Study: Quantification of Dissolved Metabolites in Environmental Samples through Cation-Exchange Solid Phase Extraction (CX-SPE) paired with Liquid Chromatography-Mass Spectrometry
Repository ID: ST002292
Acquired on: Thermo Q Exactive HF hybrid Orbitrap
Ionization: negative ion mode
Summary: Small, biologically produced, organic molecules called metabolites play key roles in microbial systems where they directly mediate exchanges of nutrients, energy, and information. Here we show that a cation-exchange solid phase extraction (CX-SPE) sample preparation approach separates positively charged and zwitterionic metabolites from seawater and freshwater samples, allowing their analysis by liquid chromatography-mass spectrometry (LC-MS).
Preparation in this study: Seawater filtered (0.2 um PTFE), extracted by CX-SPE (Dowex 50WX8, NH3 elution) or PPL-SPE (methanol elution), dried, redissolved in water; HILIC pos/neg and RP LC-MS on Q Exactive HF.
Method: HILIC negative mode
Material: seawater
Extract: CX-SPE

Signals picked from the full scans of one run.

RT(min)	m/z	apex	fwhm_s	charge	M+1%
5.40	147.067	3.5e5	9	-	-
5.40	175.062	2.7e5	7	-	-
5.40	68.013	2.6e5	16	-	-
5.40	95.024	2.1e5	9	-	-
5.40	202.073	2.1e5	5	-	-
5.40	144.056	1.9e5	7	-	-
5.40	174.078	1.8e5	7	-	-
5.40	190.073	1.8e5	6	-	-
5.40	187.062	1.8e5	9	-	-
5.40	149.046	1.6e5	9	-	-
5.40	189.078	1.4e5	9	-	-
5.40	184.062	1.4e5	8	-	-
5.40	116.024	1.2e5	8	-	-
5.40	121.040	1.2e5	6	-	-
5.40	200.094	1.1e5	6	-	-
5.43	82.029	3.6e5	12	-	-
5.43	134.035	3.6e5	11	-	-
5.43	65.997	3.6e5	7	-	-
5.43	107.024	3.5e5	9	-	-
5.43	111.055	2.8e5	5	-	-
5.43	222.063	2.7e5	7	-	-
5.43	124.051	2.7e5	10	-	-
5.43	90.009	2.6e5	9	-	-
5.43	198.078	2.5e5	9	-	-
5.43	138.066	2.0e5	14	-	-
5.43	186.905	1.4e5	16	-	-
5.43	104.024	1.4e5	7	-	-
5.43	137.035	1.4e5	16	-	-
5.43	158.047	1.3e5	6	-	-
5.43	148.062	1.3e5	7	-	-
5.43	185.953	1.2e5	25	-	-
5.43	115.920	1.1e5	19	-	-
5.45	99.019	2.9e5	5	-	-
5.45	293.761	8.7e4	11	-	-
5.48	62.012	1.6e5	4	-	-
5.51	101.980	1.3e5	8	-	-
5.52	121.029	1.0e5	9	-	-
5.57	88.003	2.9e5	28	-	-
5.57	61.962	2.7e5	11	-	-
5.57	227.151	2.1e5	19	-	-
